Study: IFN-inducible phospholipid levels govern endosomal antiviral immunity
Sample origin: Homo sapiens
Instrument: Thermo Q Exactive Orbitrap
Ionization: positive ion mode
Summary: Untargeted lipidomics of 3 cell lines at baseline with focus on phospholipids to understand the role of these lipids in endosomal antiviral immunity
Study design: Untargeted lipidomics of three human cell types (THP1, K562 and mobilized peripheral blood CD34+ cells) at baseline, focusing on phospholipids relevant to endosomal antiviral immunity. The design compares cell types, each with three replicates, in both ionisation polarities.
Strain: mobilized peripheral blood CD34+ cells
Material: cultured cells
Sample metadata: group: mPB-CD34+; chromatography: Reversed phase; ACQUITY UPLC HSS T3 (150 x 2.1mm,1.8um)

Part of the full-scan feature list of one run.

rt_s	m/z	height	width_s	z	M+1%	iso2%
510	344.9843	6.9e3	12	-	-	-
510	155.1481	3.3e4	14	-	-	-
510	132.1337	2.9e4	11	-	-	-
510	127.1191	1.2e4	8	-	-	-
510	430.3886	9.3e3	11	-	-	-
510	368.9336	8.5e3	25	-	-	-
510	452.3213	7.9e3	11	-	-	-
510	266.1729	6.6e3	19	-	-	-
512	552.4836	3.2e4	4	-	-	-
512	252.2280	1.0e4	96	-	-	-
512	289.1282	9.1e3	16	-	-	-
512	239.2005	8.0e3	57	-	-	-
512	441.2606	7.5e3	5	-	-	-
512	694.9865	6.5e3	8	-	-	-
513	413.3626	1.7e4	16	-	-	-
513	435.3446	1.6e4	16	-	-	-
513	888.5751	1.1e4	4	-	-	-
513	182.0319	8.1e3	19	-	-	-
513	270.2428	6.9e3	7	-	-	-
514	158.0123	1.5e4	18	-	-	-
514	235.1220	1.0e4	14	-	-	-
514	329.3161	7.9e3	9	-	-	-
514	200.2010	7.6e3	7	-	-	-
514	239.2483	7.5e3	21	-	-	-
515	405.2999	1.1e4	11	-	-	-
515	197.2106	9.7e3	5	-	-	-
515	222.0399	7.2e3	7	-	-	-
515	142.9481	6.5e3	9	-	-	-
515	158.0122	1.3e4	4	-	-	-
515	183.1940	7.9e3	7	-	-	-
515	188.1435	7.5e3	14	-	-	-
515	398.3626	6.6e3	7	-	-	-
517	575.5035	3.2e4	8	1	40	-
517	852.5597	2.9e4	8	1	47	-
517	857.5151	2.1e4	7	1	48	-
517	231.0752	1.0e4	39	-	-	-
517	192.0069	9.3e3	14	-	-	-
517	159.0693	8.3e3	15	-	-	-
517	570.4569	8.2e3	4	-	-	-
517	190.0122	7.9e3	9	-	-	-
517	508.4576	2.5e4	5	-	-	-
517	835.5327	1.7e4	5	-	-	-
517	169.1772	1.4e4	16	-	-	-
517	281.2952	9.9e3	7	-	-	-
517	238.2278	9.1e3	100	-	-	-
517	299.2582	8.5e3	12	-	-	-
517	285.2254	8.1e3	8	-	-	-
519	876.5593	4.1e4	4	1	60	-
519	599.5036	3.1e4	4	-	-	-
519	881.5148	2.7e4	4	1	47	-
519	859.5315	1.6e4	4	-	-	-
519	142.9913	8.5e3	19	-	-	-
519	132.1343	2.5e4	25	-	-	-
519	427.3784	1.4e4	9	-	-	-
519	224.0010	8.2e3	6	-	-	-
519	186.1683	7.2e3	7	-	-	-
520	155.1480	3.9e4	19	-	-	-
520	235.2284	2.2e4	18	-	-	-
520	451.3394	1.6e4	8	-	-	-
520	127.1182	1.5e4	147	-	-	-
521	411.3468	9.3e3	4	-	-	-
521	227.1755	8.1e3	7	-	-	-
522	885.5489	1.1e5	4	1	51	14
522	929.5129	7.8e4	4	1	50	-
522	923.4993	2.5e4	4	-	-	-
522	1014.4898	1.8e4	5	-	-	-
522	942.4675	1.7e4	4	-	-	-
522	339.2894	1.1e4	11	-	-	-
522	204.0525	9.2e3	14	-	-	-
522	372.3471	8.3e3	7	-	-	-
523	878.5752	6.5e4	5	1	51	-
523	601.5192	4.6e4	5	1	51	-
523	883.5306	3.3e4	5	1	62	-
523	216.0910	8.5e3	16	-	-	-
524	861.5492	2.0e4	4	-	-	-
524	905.5135	1.3e4	4	-	-	-
524	262.9817	3.9e4	339	-	-	-
524	928.5909	2.6e4	11	1	56	-
524	464.4312	2.0e4	4	-	-	-
524	933.5453	1.5e4	10	-	-	-
524	651.5347	1.3e4	9	-	-	-
524	155.1752	1.2e4	39	-	-	-
524	302.9446	1.2e4	110	-	-	-
524	270.0019	1.0e4	21	-	-	-
524	141.1568	9.7e3	19	-	-	-
524	241.0113	8.7e3	31	-	-	-
524	222.0400	7.1e3	6	-	-	-
526	280.9544	2.0e4	135	-	-	-
526	398.3627	1.0e4	5	-	-	-
526	203.0088	9.3e3	18	-	-	-
526	199.1694	7.5e3	32	-	-	-
526	312.3261	9.1e4	5	1	23	-
526	203.1129	4.9e4	483	-	-	-
526	241.0359	4.0e4	87	-	-	-
526	132.1332	3.1e4	53	-	-	-
526	278.2885	1.6e4	122	-	-	-
526	156.0787	1.1e4	102	-	-	-
526	184.0031	1.0e4	30	-	-	-
526	155.1335	1.0e4	23	-	-	-
526	132.1218	9.7e3	7	-	-	-
